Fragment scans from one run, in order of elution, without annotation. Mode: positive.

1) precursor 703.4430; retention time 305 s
"peak_mz","intensity"
"70.0692","151"
"86.1011","770"
"118.0910","139"
"136.0815","1000"
"169.1407","265"
"181.1054","417"
"183.1572","233"
"197.1366","168"
"199.1888","832"
"211.1537","257"
"227.1843","861"
"228.1879","151"
"231.1796","792"
"232.1826","112"
"258.1194","340"
"292.1408","714"
"293.1441","167"
"390.2547","230"
"405.2325","221"
"407.2808","133"
"421.1887","468"
"422.1901","137"
"518.3178","206"
"534.2802","211"
"647.3646","431"
"648.3727","174"
"654.3995","110"
"683.4270","122"

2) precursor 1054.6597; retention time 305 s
"peak_mz","intensity"
"136.0815","254"
"199.1893","197"
"211.1530","116"
"227.1846","351"
"231.1793","96"
"258.1192","168"
"292.1411","399"
"324.2422","93"
"390.2552","190"
"405.2297","108"
"407.2829","109"
"421.1886","344"
"422.1920","94"
"441.3259","354"
"442.3292","89"
"518.3180","263"
"534.2779","196"
"619.3716","131"
"647.3647","685"
"648.3688","233"
"730.9810","113"
"843.4930","116"
"939.0728","134"
"939.5739","143"
"956.5807","150"
"995.6175","108"
"996.1194","104"
"1054.6605","1000"

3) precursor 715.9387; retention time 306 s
"peak_mz","intensity"
"86.1003","131"
"110.0766","134"
"159.0984","144"
"183.1568","160"
"188.0787","479"
"205.1061","483"
"211.1521","221"
"216.1050","103"
"242.1593","162"
"251.1599","152"
"292.1412","595"
"293.1453","133"
"324.2408","116"
"347.1976","173"
"365.2080","1000"
"366.2110","216"
"393.2521","380"
"393.7542","179"
"402.1918","171"
"420.2037","155"
"449.7953","112"
"450.2984","126"
"478.2966","819"
"479.2999","200"
"506.3413","113"
"575.3506","107"
"688.4407","508"
"689.4415","245"

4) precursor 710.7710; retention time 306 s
"peak_mz","intensity"
"86.1005","316"
"110.0746","111"
"136.0817","323"
"159.0961","115"
"183.1562","224"
"188.0787","414"
"199.1884","419"
"205.1058","424"
"211.1526","254"
"227.1854","232"
"231.1801","189"
"242.1595","103"
"246.1369","133"
"251.1612","179"
"292.1418","529"
"324.2410","105"
"347.1956","177"
"365.2071","1000"
"393.2509","299"
"393.7553","109"
"402.1932","113"
"421.1923","104"
"421.2998","97"
"450.3009","145"
"478.2951","507"
"575.3472","155"
"647.3595","96"
"688.4418","383"

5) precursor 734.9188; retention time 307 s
"peak_mz","intensity"
"70.0684","83"
"120.0839","105"
"166.0909","163"
"199.1129","375"
"217.1395","96"
"227.1084","1000"
"228.1117","113"
"245.1345","89"
"253.1723","126"
"265.1607","246"
"298.1833","108"
"326.1794","451"
"327.1818","71"
"367.7303","70"
"400.2441","86"
"416.2574","174"
"416.7586","91"
"471.2336","82"
"473.2498","59"
"491.2612","421"
"492.2646","137"
"564.3428","73"
"602.8427","111"
"603.3428","87"
"635.4171","103"
"663.4140","207"
"664.4150","82"
"706.4567","112"

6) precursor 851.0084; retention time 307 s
"peak_mz","intensity"
"86.0993","147"
"169.1381","529"
"183.1543","245"
"197.1332","126"
"211.1493","284"
"231.1763","593"
"324.2359","167"
"338.1434","500"
"339.1452","102"
"409.2183","538"
"410.2208","119"
"437.2136","1000"
"438.2162","247"
"441.3179","419"
"442.3211","113"
"550.2994","377"
"551.3031","134"
"607.3225","183"
"615.8866","90"
"630.8544","155"
"631.3555","106"
"679.3814","117"
"679.8822","107"
"711.4080","124"
"731.4666","85"
"735.9246","144"
"736.4261","134"
"792.9688","86"

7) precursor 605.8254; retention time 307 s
"peak_mz","intensity"
"86.0993","485"
"120.0843","354"
"123.0472","110"
"136.0793","739"
"147.0467","101"
"165.0587","697"
"171.0812","523"
"182.0855","1000"
"183.1541","533"
"199.1858","124"
"200.1075","171"
"211.1490","374"
"219.0850","753"
"219.1164","122"
"228.1765","166"
"247.0811","222"
"295.1726","381"
"332.2056","105"
"339.2107","979"
"340.2125","156"
"344.1358","256"
"347.1798","262"
"410.2490","714"
"411.2522","141"
"529.3234","166"
"557.3216","336"
"558.3252","136"
"585.2811","101"

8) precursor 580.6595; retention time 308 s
"peak_mz","intensity"
"70.0677","504"
"84.0479","271"
"86.0989","1000"
"120.0838","291"
"167.0875","270"
"169.1360","866"
"195.0840","331"
"197.1321","236"
"231.1756","296"
"241.0896","246"
"338.1425","365"
"424.2254","558"
"433.8907","224"
"478.2442","383"
"500.3004","308"
"519.2610","275"
"549.6625","233"

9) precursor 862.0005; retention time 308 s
"peak_mz","intensity"
"86.0993","49"
"169.1380","130"
"183.1536","56"
"197.1330","31"
"211.1505","70"
"231.1768","165"
"324.2365","43"
"338.1432","120"
"409.2190","140"
"410.2218","28"
"437.2133","245"
"438.2171","55"
"441.3185","111"
"442.3222","26"
"550.2991","106"
"551.3047","27"
"607.3247","44"
"615.8818","25"
"630.8550","31"
"631.3539","32"
"735.9219","40"
"736.4279","37"
"742.4644","34"
"792.4696","29"
"792.9686","36"
"812.4626","36"
"812.9680","32"
"861.9991","1000"

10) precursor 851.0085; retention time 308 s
"peak_mz","intensity"
"70.0681","101"
"86.0997","209"
"169.1380","647"
"183.1543","265"
"197.1339","173"
"211.1494","342"
"231.1763","576"
"324.2363","177"
"338.1427","530"
"339.1469","104"
"409.2176","563"
"410.2227","134"
"437.2134","1000"
"438.2150","229"
"441.3184","376"
"442.3208","101"
"461.2787","87"
"510.8139","94"
"550.2997","346"
"551.3033","119"
"607.3206","175"
"615.8844","87"
"630.8548","121"
"631.3563","101"
"679.8825","89"
"711.4093","122"
"735.9242","91"
"736.4255","101"

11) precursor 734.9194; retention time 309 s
"peak_mz","intensity"
"70.0685","129"
"120.0827","133"
"166.0909","181"
"199.1122","369"
"217.1380","80"
"227.1083","1000"
"228.1112","103"
"245.1341","88"
"253.1720","128"
"265.1610","207"
"298.1834","99"
"326.1795","421"
"327.1814","59"
"367.7319","63"
"416.2583","106"
"416.7618","87"
"417.2641","62"
"471.2370","96"
"473.2503","62"
"491.2615","425"
"492.2647","104"
"564.3389","82"
"602.8405","95"
"603.3421","78"
"635.4163","87"
"636.4249","53"
"663.4146","132"
"706.4575","94"

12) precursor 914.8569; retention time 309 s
"peak_mz","intensity"
"150.0620","133"
"197.1335","132"
"199.1131","182"
"226.1250","196"
"227.1084","643"
"249.1332","214"
"296.2043","184"
"326.1789","475"
"340.1698","444"
"342.1887","195"
"425.2624","146"
"453.2554","598"
"454.2567","155"
"455.2752","327"
"475.2332","1000"
"476.2373","234"
"537.3143","144"
"540.2886","143"
"545.8118","140"
"583.3370","926"
"584.3400","296"
"635.3650","220"
"636.3604","140"
"638.3640","339"
"653.3759","852"
"654.3788","309"
"809.4368","163"
"908.5081","148"

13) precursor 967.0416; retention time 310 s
"peak_mz","intensity"
"136.0798","294"
"169.1378","266"
"197.1334","274"
"199.1125","220"
"217.1385","226"
"227.1082","701"
"235.1501","290"
"245.1343","238"
"249.1327","280"
"263.1446","233"
"296.2035","284"
"308.2045","181"
"326.1792","443"
"340.1687","187"
"342.1898","313"
"409.2526","197"
"455.2758","417"
"475.2332","957"
"476.2372","224"
"537.3164","223"
"583.3367","1000"
"584.3409","399"
"620.3553","192"
"638.3637","445"
"809.4355","226"
"887.9841","268"
"888.4871","295"
"908.5067","236"

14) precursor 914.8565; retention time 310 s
"peak_mz","intensity"
"150.0621","181"
"199.1128","216"
"226.1241","207"
"227.1089","790"
"249.1329","271"
"296.2035","190"
"326.1787","426"
"340.1692","433"
"342.1885","220"
"425.2638","134"
"453.2559","562"
"454.2552","132"
"455.2740","355"
"472.3037","146"
"475.2318","1000"
"476.2370","251"
"522.2785","121"
"540.2876","152"
"583.3386","955"
"584.3401","313"
"635.3668","294"
"636.3566","160"
"638.3660","344"
"653.3752","804"
"654.3817","273"
"809.4353","194"
"834.4911","159"
"908.5113","170"

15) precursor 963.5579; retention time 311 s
"peak_mz","intensity"
"136.0788","274"
"169.1380","189"
"197.1332","282"
"199.1130","229"
"217.1390","258"
"227.1077","705"
"235.1494","261"
"245.1344","246"
"249.1330","296"
"263.1450","240"
"296.2038","247"
"326.1793","497"
"340.1695","176"
"342.1893","309"
"409.2549","173"
"455.2765","413"
"475.2326","994"
"476.2369","221"
"537.3160","226"
"583.3364","1000"
"584.3389","318"
"620.3538","177"
"638.3652","392"
"756.9169","193"
"809.4360","225"
"887.9869","251"
"888.4875","256"
"908.5056","190"

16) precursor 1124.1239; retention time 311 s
"peak_mz","intensity"
"197.1335","156"
"199.1118","132"
"227.1082","488"
"249.1329","189"
"296.2047","179"
"326.1786","406"
"342.1896","164"
"395.2745","105"
"409.2551","100"
"455.2751","223"
"472.3022","118"
"475.2329","1000"
"476.2346","211"
"537.3138","120"
"555.3421","102"
"583.3372","855"
"584.3395","304"
"620.3545","126"
"638.3635","331"
"639.3675","109"
"682.4054","107"
"728.4112","151"
"809.4324","137"
"908.5065","155"
"909.5090","96"
"1032.6292","150"
"1057.5586","371"
"1058.5634","201"

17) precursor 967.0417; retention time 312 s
"peak_mz","intensity"
"136.0794","243"
"150.0619","174"
"169.1372","164"
"197.1334","263"
"199.1131","212"
"217.1396","207"
"227.1081","718"
"235.1496","343"
"245.1336","223"
"249.1324","287"
"263.1454","230"
"296.2042","313"
"326.1787","509"
"340.1693","167"
"342.1892","329"
"409.2541","187"
"455.2772","392"
"472.3028","168"
"475.2326","901"
"476.2351","245"
"537.3137","212"
"583.3364","1000"
"584.3397","358"
"638.3661","373"
"809.4337","172"
"887.9848","258"
"888.4889","245"
"908.5068","200"

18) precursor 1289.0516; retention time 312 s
"peak_mz","intensity"
"199.1130","69"
"227.1083","299"
"249.1327","70"
"326.1787","330"
"327.1818","55"
"342.1892","75"
"455.2758","123"
"472.3020","57"
"475.2324","1000"
"476.2361","220"
"477.2319","69"
"555.3415","69"
"583.3362","552"
"584.3394","196"
"603.2928","85"
"638.3654","102"
"682.4080","56"
"809.4363","53"
"887.9856","130"
"888.4858","124"
"888.9863","62"
"908.5050","51"
"933.5616","46"
"1032.6310","127"
"1033.6321","64"
"1057.5604","322"
"1058.5629","164"
"1059.5637","62"

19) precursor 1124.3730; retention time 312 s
"peak_mz","intensity"
"197.1334","190"
"199.1129","140"
"227.1082","507"
"249.1323","178"
"296.2040","178"
"326.1786","448"
"342.1914","168"
"395.2749","148"
"409.2528","114"
"455.2746","284"
"472.3008","120"
"475.2328","1000"
"476.2351","197"
"537.3150","145"
"583.3365","938"
"584.3396","284"
"620.3546","130"
"629.3392","110"
"638.3636","355"
"639.3683","136"
"728.4102","161"
"735.3843","166"
"809.4357","114"
"908.5063","159"
"909.5122","113"
"1032.6282","145"
"1057.5612","408"
"1058.5640","188"

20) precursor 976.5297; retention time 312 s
"peak_mz","intensity"
"136.0794","812"
"197.1342","192"
"217.1391","761"
"226.1235","224"
"227.1071","256"
"235.1495","1000"
"236.1536","184"
"245.1346","500"
"263.1446","525"
"296.2047","180"
"326.1747","215"
"340.1706","485"
"360.2006","233"
"453.2559","225"
"475.2313","505"
"540.7750","177"
"578.3116","230"
"583.3373","187"
"638.3642","234"
"700.3740","234"
"700.8735","193"
"709.7159","388"
"710.0495","303"
"710.3911","224"
"756.9149","299"
"757.4202","225"
"816.4585","162"
"888.4904","206"

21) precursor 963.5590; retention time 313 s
"peak_mz","intensity"
"136.0802","319"
"169.1383","271"
"197.1336","311"
"199.1115","232"
"217.1396","318"
"227.1080","748"
"235.1492","314"
"245.1356","312"
"249.1337","328"
"263.1453","248"
"296.2050","319"
"308.2045","173"
"326.1790","564"
"340.1705","214"
"342.1889","334"
"391.2419","171"
"455.2774","442"
"472.3052","174"
"475.2317","976"
"476.2343","275"
"583.3344","1000"
"584.3378","323"
"620.3530","193"
"638.3644","450"
"809.4385","219"
"887.9864","220"
"888.4857","235"
"908.5135","214"

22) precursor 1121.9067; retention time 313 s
"peak_mz","intensity"
"86.0989","345"
"120.0851","428"
"136.0790","474"
"169.1373","625"
"185.1689","400"
"197.1340","776"
"211.1504","340"
"213.1643","466"
"227.1091","690"
"231.1756","484"
"292.1359","416"
"310.2194","600"
"326.1789","482"
"421.1812","394"
"441.3187","596"
"455.2752","426"
"475.2326","909"
"491.2400","337"
"583.3380","1000"
"584.3376","361"
"638.3635","458"
"730.9698","690"
"731.4656","433"
"744.0961","385"
"1008.5668","446"
"1008.9057","401"
"1057.5626","318"
"1094.6899","359"

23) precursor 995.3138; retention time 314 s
"peak_mz","intensity"
"136.0798","197"
"150.0625","151"
"185.1692","179"
"197.1335","191"
"199.1128","178"
"213.1652","241"
"227.1077","652"
"249.1333","245"
"296.2049","256"
"326.1789","474"
"340.1698","188"
"342.1898","255"
"391.2434","156"
"409.2545","166"
"455.2754","350"
"472.3041","159"
"475.2333","1000"
"476.2360","305"
"537.3143","193"
"583.3370","957"
"584.3406","367"
"620.3555","181"
"638.3644","416"
"809.4399","191"
"908.5117","250"
"944.5289","308"
"945.0322","322"
"945.5307","199"

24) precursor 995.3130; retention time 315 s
"peak_mz","intensity"
"136.0794","236"
"185.1692","170"
"197.1337","217"
"199.1131","230"
"213.1654","310"
"227.1084","733"
"249.1328","237"
"296.2032","273"
"308.2054","168"
"326.1792","472"
"340.1692","169"
"342.1906","244"
"376.2307","163"
"395.2762","160"
"409.2545","167"
"455.2745","366"
"472.3010","179"
"475.2332","1000"
"476.2360","287"
"537.3154","234"
"583.3367","948"
"584.3394","338"
"620.3531","166"
"638.3649","402"
"809.4371","162"
"908.5062","214"
"944.5297","257"
"945.0309","276"

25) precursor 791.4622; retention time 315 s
"peak_mz","intensity"
"70.0681","69"
"166.0904","101"
"199.1125","309"
"217.1385","115"
"227.1082","1000"
"228.1120","121"
"245.1337","114"
"265.1617","264"
"298.1839","137"
"326.1791","514"
"327.1826","84"
"383.2834","64"
"471.2335","117"
"472.8007","174"
"473.2482","75"
"473.3020","109"
"491.2614","661"
"492.2640","183"
"546.3382","65"
"659.3865","115"
"659.8864","99"
"708.9203","68"
"709.4222","81"
"735.3871","122"
"736.3907","70"
"748.5033","65"
"776.4979","183"
"777.5021","97"

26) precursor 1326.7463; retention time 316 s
"peak_mz","intensity"
"199.1128","74"
"227.1083","294"
"249.1330","59"
"326.1793","354"
"327.1819","53"
"342.1880","71"
"455.2765","131"
"472.3022","64"
"475.2332","1000"
"476.2364","215"
"477.2333","79"
"555.3398","59"
"583.3369","548"
"584.3407","183"
"603.2944","97"
"638.3649","116"
"682.4047","51"
"809.4344","59"
"908.5097","56"
"933.5610","47"
"944.5295","110"
"945.0312","112"
"945.5297","68"
"1032.6331","125"
"1033.6338","76"
"1057.5596","307"
"1058.5621","173"
"1059.5635","69"

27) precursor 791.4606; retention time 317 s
"peak_mz","intensity"
"70.0688","96"
"72.0843","60"
"120.0830","97"
"166.0903","112"
"199.1123","291"
"217.1391","153"
"227.1085","1000"
"228.1114","123"
"245.1342","169"
"265.1596","241"
"298.1832","138"
"326.1782","490"
"327.1833","78"
"383.2859","74"
"424.2765","61"
"471.2312","103"
"472.8008","139"
"473.2532","83"
"473.3033","88"
"491.2597","507"
"492.2643","198"
"659.3847","110"
"659.8864","69"
"660.3953","64"
"708.9201","67"
"735.3848","93"
"776.5013","159"
"777.5014","61"

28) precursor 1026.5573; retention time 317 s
"peak_mz","intensity"
"86.0994","386"
"120.0833","423"
"136.0788","860"
"169.1378","505"
"173.1343","605"
"197.1328","456"
"201.1290","765"
"211.1492","519"
"231.1745","738"
"292.1349","480"
"300.1989","1000"
"326.1810","356"
"340.1682","342"
"406.7181","635"
"421.1821","513"
"441.3153","759"
"475.2351","388"
"480.2527","596"
"480.7514","373"
"536.7958","764"
"537.2973","629"
"593.3409","532"
"593.8388","476"
"730.9714","727"
"731.4676","424"
"803.4214","610"
"803.9291","666"
"959.4996","379"

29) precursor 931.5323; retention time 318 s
"peak_mz","intensity"
"86.0990","336"
"136.0793","482"
"143.1213","726"
"169.1375","422"
"171.1160","470"
"197.1323","329"
"211.1486","316"
"231.1757","1000"
"233.1336","573"
"245.1187","689"
"258.1163","309"
"261.1295","404"
"292.1368","371"
"421.1799","306"
"441.3175","330"
"613.8162","389"
"649.3378","795"
"649.8377","564"
"722.8682","465"
"723.3719","405"
"734.3886","336"
"734.8879","333"
"779.4115","472"
"779.9155","480"
"835.9594","361"
"836.4593","364"
"864.4660","336"
"921.5252","322"

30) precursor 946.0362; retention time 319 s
"peak_mz","intensity"
"120.0848","248"
"136.0794","171"
"169.1378","125"
"173.1293","99"
"183.1552","104"
"197.1327","109"
"201.1266","192"
"226.1249","155"
"245.1189","1000"
"246.1190","100"
"251.1554","227"
"300.1983","199"
"323.1803","91"
"340.1689","153"
"342.1922","148"
"364.2447","209"
"365.2227","99"
"392.2014","188"
"410.2151","89"
"427.2736","90"
"455.2724","138"
"472.3009","132"
"583.3351","350"
"584.3395","136"
"609.3538","93"
"638.3575","143"
"827.4515","223"
"828.4480","120"

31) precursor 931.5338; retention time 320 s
"peak_mz","intensity"
"86.0993","506"
"120.0837","307"
"136.0796","590"
"143.1218","762"
"169.1378","476"
"171.1176","378"
"183.1540","323"
"197.1332","438"
"211.1498","332"
"231.1765","1000"
"233.1334","622"
"245.1193","542"
"258.1138","311"
"261.1301","449"
"292.1358","405"
"421.1806","335"
"441.3167","348"
"613.8160","464"
"614.3198","300"
"649.3372","855"
"649.8363","572"
"722.8713","434"
"723.3706","336"
"734.3876","318"
"734.8932","302"
"779.4105","447"
"779.9182","378"
"835.9572","301"

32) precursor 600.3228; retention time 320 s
"peak_mz","intensity"
"103.0580","45"
"120.0839","1000"
"121.0879","109"
"141.1073","59"
"166.0903","242"
"169.1009","104"
"199.1136","106"
"217.1371","147"
"219.1547","351"
"220.1602","53"
"227.1095","339"
"245.1331","273"
"247.1492","173"
"248.1533","48"
"298.1780","47"
"313.1605","185"
"316.1712","55"
"318.1864","91"
"326.1783","194"
"327.1842","75"
"374.1741","79"
"445.2538","59"
"471.2314","122"
"472.2376","62"
"473.2497","73"
"542.2780","64"
"562.3167","56"
"570.3094","63"

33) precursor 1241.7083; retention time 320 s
"peak_mz","intensity"
"231.1763","360"
"233.1348","361"
"245.1197","1000"
"421.1803","432"
"441.3183","958"
"583.3362","536"
"649.3388","698"
"649.8391","495"
"722.8687","407"
"730.9719","762"
"731.4708","679"
"734.3916","723"
"734.8919","479"
"807.9264","678"
"808.4227","499"
"827.4484","395"
"864.4680","947"
"864.9688","667"
"865.4703","384"
"921.0117","686"
"921.5144","709"
"1094.6918","406"
"1131.0961","719"
"1131.6021","731"
"1132.0991","617"
"1151.7137","856"
"1152.7219","516"
"1241.7070","603"

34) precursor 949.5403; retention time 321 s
"peak_mz","intensity"
"86.0997","217"
"120.0844","338"
"129.1059","141"
"136.0816","156"
"169.1387","147"
"181.0991","93"
"187.1504","193"
"201.1280","150"
"215.1447","140"
"217.1398","97"
"226.1249","191"
"245.1199","1000"
"251.1574","299"
"296.1658","111"
"300.1989","223"
"323.1787","115"
"340.1694","131"
"342.1877","144"
"364.2457","241"
"392.1986","119"
"395.2363","112"
"455.2788","189"
"583.3366","456"
"584.3409","130"
"638.3651","225"
"673.3521","98"
"827.4431","263"
"828.4485","109"

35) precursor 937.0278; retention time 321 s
"peak_mz","intensity"
"86.0988","223"
"101.0748","150"
"120.0845","1000"
"129.1061","546"
"136.0788","499"
"143.1224","199"
"169.1370","379"
"181.1012","189"
"183.1534","198"
"187.1487","202"
"197.1324","269"
"211.1473","195"
"216.1393","233"
"217.1384","184"
"226.1255","233"
"226.1623","220"
"231.1748","210"
"233.1345","211"
"245.1219","278"
"261.1277","160"
"278.1561","232"
"292.1368","244"
"296.1675","229"
"326.1744","174"
"354.2207","197"
"410.2096","169"
"421.1833","150"
"649.3396","177"

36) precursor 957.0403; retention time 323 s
"peak_mz","intensity"
"150.0614","193"
"199.1128","189"
"217.1377","172"
"226.1233","249"
"227.1081","686"
"245.1342","202"
"249.1324","307"
"263.1457","186"
"326.1774","460"
"340.1698","697"
"342.1873","277"
"365.2279","180"
"453.2561","283"
"455.2762","347"
"475.2324","1000"
"476.2350","237"
"537.3182","185"
"583.3367","929"
"584.3369","257"
"609.3493","213"
"638.3647","373"
"809.4367","218"
"834.4929","198"
"867.9819","211"
"868.4801","259"
"871.4960","196"
"908.5023","242"
"933.5614","282"

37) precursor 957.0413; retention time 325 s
"peak_mz","intensity"
"150.0622","222"
"199.1116","203"
"217.1384","267"
"226.1247","368"
"227.1082","747"
"245.1345","261"
"249.1328","325"
"263.1455","222"
"326.1787","562"
"340.1701","660"
"342.1887","297"
"360.1996","193"
"365.2268","306"
"453.2541","336"
"455.2759","349"
"475.2335","971"
"476.2369","216"
"583.3366","1000"
"584.3394","369"
"609.3521","226"
"638.3640","444"
"809.4353","253"
"834.4893","197"
"867.9807","261"
"868.4848","265"
"871.4897","235"
"908.5072","267"
"933.5576","299"

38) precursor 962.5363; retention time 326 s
"peak_mz","intensity"
"120.0843","413"
"136.0797","287"
"169.1361","240"
"197.1355","269"
"217.1393","408"
"226.1246","470"
"227.1088","762"
"245.1371","377"
"249.1326","295"
"263.1454","278"
"296.2037","337"
"326.1773","421"
"337.2306","237"
"340.1696","792"
"342.1894","282"
"360.2015","307"
"365.2278","377"
"453.2574","355"
"455.2747","248"
"475.2330","1000"
"476.2371","269"
"540.2813","233"
"583.3380","711"
"584.3421","299"
"609.3553","339"
"638.3644","362"
"867.9825","290"
"933.5622","290"

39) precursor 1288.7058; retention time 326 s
"peak_mz","intensity"
"217.1394","97"
"227.1079","235"
"245.1357","92"
"263.1459","115"
"326.1792","250"
"340.1706","110"
"360.2009","92"
"409.2529","88"
"455.2772","86"
"475.2335","1000"
"476.2365","265"
"477.2346","88"
"507.2738","98"
"583.3361","331"
"584.3390","121"
"603.2955","92"
"638.3641","137"
"867.9828","84"
"868.4855","84"
"871.4908","83"
"1032.6313","96"
"1056.0924","112"
"1056.5844","129"
"1057.0928","83"
"1057.5654","253"
"1058.5691","138"
"1282.7053","81"
"1288.7001","94"

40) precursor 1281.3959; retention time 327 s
"peak_mz","intensity"
"227.1083","323"
"249.1348","74"
"308.2052","110"
"326.1799","331"
"340.1698","136"
"342.1891","91"
"365.2255","84"
"409.2532","94"
"455.2743","131"
"475.2329","1000"
"476.2362","256"
"477.2324","93"
"583.3383","500"
"584.3382","222"
"585.3442","75"
"603.2930","105"
"638.3638","222"
"639.3678","96"
"867.9837","100"
"868.4838","132"
"871.4903","121"
"1032.6295","153"
"1033.6329","99"
"1056.0886","89"
"1056.5878","99"
"1057.5632","309"
"1058.5629","217"
"1059.5659","91"

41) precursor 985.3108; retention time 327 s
"peak_mz","intensity"
"120.0844","196"
"136.0793","218"
"199.1118","155"
"213.1667","222"
"226.1240","226"
"227.1076","615"
"249.1328","238"
"326.1787","459"
"340.1700","451"
"342.1887","201"
"365.2273","165"
"425.2621","151"
"453.2556","308"
"455.2744","272"
"472.3014","146"
"475.2322","1000"
"476.2336","209"
"583.3363","841"
"584.3384","285"
"620.3588","182"
"638.3638","381"
"809.4369","215"
"834.4916","160"
"908.5054","212"
"924.5245","207"
"925.0291","190"
"925.5243","155"
"933.5581","242"

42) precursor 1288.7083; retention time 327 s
"peak_mz","intensity"
"120.0836","92"
"211.1500","83"
"217.1403","200"
"227.1086","375"
"245.1334","118"
"263.1453","122"
"308.2049","87"
"326.1778","388"
"340.1665","217"
"342.1858","103"
"360.2020","150"
"365.2270","92"
"453.2610","104"
"475.2318","1000"
"476.2347","181"
"507.2702","91"
"583.3373","407"
"584.3417","162"
"638.3641","229"
"730.9720","120"
"868.9705","83"
"872.4940","108"
"1032.6294","108"
"1056.0907","86"
"1056.5864","84"
"1057.5555","309"
"1058.5575","181"
"1059.5555","105"

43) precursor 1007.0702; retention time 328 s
"peak_mz","intensity"
"120.0836","243"
"136.0790","174"
"169.1369","193"
"197.1323","207"
"199.1116","208"
"201.1290","363"
"226.1236","271"
"227.1088","536"
"249.1330","272"
"296.2041","202"
"300.1989","600"
"326.1794","500"
"340.1694","426"
"342.1893","255"
"365.2279","203"
"453.2577","307"
"455.2741","317"
"463.2666","193"
"475.2333","1000"
"476.2365","238"
"583.3358","895"
"584.3418","312"
"638.3658","335"
"707.3911","176"
"809.4344","181"
"908.5079","194"
"933.5652","201"
"968.5418","199"

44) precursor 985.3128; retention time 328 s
"peak_mz","intensity"
"136.0787","175"
"150.0631","163"
"197.1340","164"
"199.1120","212"
"213.1656","218"
"226.1238","218"
"227.1079","627"
"249.1333","222"
"296.2031","149"
"326.1786","511"
"340.1711","560"
"342.1892","218"
"365.2285","185"
"376.2329","170"
"453.2578","408"
"455.2733","286"
"472.3023","153"
"475.2326","1000"
"476.2360","236"
"583.3366","852"
"584.3390","290"
"620.3565","212"
"638.3632","395"
"809.4348","227"
"908.5082","216"
"924.5241","184"
"925.0287","236"
"933.5587","253"

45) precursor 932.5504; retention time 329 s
"peak_mz","intensity"
"86.0992","472"
"120.0845","398"
"136.0792","966"
"169.1379","653"
"183.1542","346"
"197.1331","566"
"211.1486","453"
"231.1758","1000"
"258.1156","508"
"292.1358","622"
"310.2192","289"
"339.2095","340"
"367.2437","262"
"410.2510","322"
"421.1815","317"
"441.3164","543"
"539.3052","348"
"541.2938","398"
"615.8846","357"
"667.8588","551"
"668.3594","487"
"670.4070","262"
"688.3645","325"
"730.9677","518"
"731.4686","429"
"801.4507","603"
"914.5349","871"
"915.5353","423"

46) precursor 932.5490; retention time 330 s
"peak_mz","intensity"
"86.0997","461"
"120.0834","379"
"129.1059","295"
"136.0794","1000"
"169.1378","741"
"183.1535","367"
"197.1336","675"
"211.1498","449"
"231.1763","812"
"258.1138","435"
"292.1356","433"
"339.2115","390"
"410.2491","286"
"421.1816","253"
"441.3173","507"
"470.2566","242"
"541.2932","278"
"615.8854","375"
"667.8571","473"
"668.3605","396"
"670.4059","269"
"688.3646","308"
"730.9697","371"
"731.4693","300"
"783.4905","225"
"801.4490","428"
"914.5339","642"
"915.5374","381"

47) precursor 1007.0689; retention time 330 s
"peak_mz","intensity"
"70.0683","271"
"86.0994","286"
"120.0840","702"
"129.1057","428"
"136.0796","420"
"169.1367","321"
"197.1341","375"
"201.1288","446"
"217.1415","289"
"226.1223","385"
"227.1085","744"
"231.1746","266"
"245.1335","311"
"249.1316","300"
"300.1984","724"
"326.1787","696"
"340.1702","556"
"342.1881","241"
"453.2549","366"
"455.2776","279"
"463.2676","272"
"475.2317","967"
"476.2315","253"
"583.3351","1000"
"584.3406","354"
"638.3602","524"
"707.3860","271"
"933.5598","283"

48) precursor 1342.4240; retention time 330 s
"peak_mz","intensity"
"227.1070","327"
"300.1978","130"
"326.1797","305"
"340.1684","131"
"342.1906","104"
"409.2531","116"
"453.2549","108"
"455.2757","164"
"457.2762","83"
"463.2654","96"
"475.2326","1000"
"476.2367","260"
"477.2319","96"
"583.3366","717"
"584.3387","235"
"603.2948","122"
"638.3641","243"
"639.3668","100"
"707.3907","121"
"908.5042","83"
"933.5571","97"
"968.5434","99"
"1032.6298","265"
"1033.6340","133"
"1057.5598","452"
"1058.5625","238"
"1059.5598","91"
"1071.6121","108"

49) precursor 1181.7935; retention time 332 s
"peak_mz","intensity"
"86.0992","257"
"120.0832","591"
"136.0792","398"
"169.1381","331"
"187.1488","1000"
"197.1336","212"
"211.1489","196"
"215.1455","324"
"231.1765","513"
"323.1764","178"
"395.2382","285"
"441.3172","332"
"526.2782","267"
"615.8877","209"
"616.3908","180"
"673.3535","202"
"730.9677","403"
"731.4697","387"
"731.9720","280"
"944.1791","185"
"1013.8853","201"
"1014.2238","331"
"1014.5563","313"
"1094.6954","265"
"1095.6963","181"
"1145.6327","219"
"1151.7163","449"
"1152.7230","228"

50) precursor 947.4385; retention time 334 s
"peak_mz","intensity"
"86.0997","199"
"104.0559","125"
"120.0844","702"
"129.1057","89"
"136.0792","253"
"169.1363","126"
"183.1524","91"
"187.1487","1000"
"188.1516","101"
"197.1334","106"
"211.1508","171"
"215.1443","353"
"223.1604","76"
"226.1234","140"
"231.1765","229"
"258.1147","120"
"278.1550","171"
"292.1322","89"
"296.1688","163"
"354.2225","107"
"367.2408","116"
"377.2274","103"
"395.2368","164"
"421.1797","77"
"441.3183","106"
"526.2820","131"
"616.3749","74"
"730.9678","103"

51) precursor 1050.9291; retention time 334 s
"peak_mz","intensity"
"86.0991","127"
"101.0746","91"
"120.0838","448"
"136.0786","224"
"169.1378","175"
"183.1543","102"
"187.1488","1000"
"188.1506","107"
"197.1330","113"
"211.1493","135"
"215.1441","314"
"226.1248","101"
"231.1769","225"
"278.1553","125"
"292.1356","113"
"296.1667","166"
"323.1779","97"
"354.2211","102"
"367.2424","121"
"377.2311","99"
"395.2383","209"
"421.1831","111"
"441.3171","146"
"526.2826","180"
"615.8800","105"
"730.9677","135"
"731.4711","109"
"1014.2270","119"

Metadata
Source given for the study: food metagenome
Acquired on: maXis
Setting: solid material, frozen
Material: Cheese_cow_semi_hard_or_soft
Method: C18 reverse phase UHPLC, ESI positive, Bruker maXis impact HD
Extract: ethanol-water (19:1)
Project: GFOP - Food - Beverage - Data set 1
Tags: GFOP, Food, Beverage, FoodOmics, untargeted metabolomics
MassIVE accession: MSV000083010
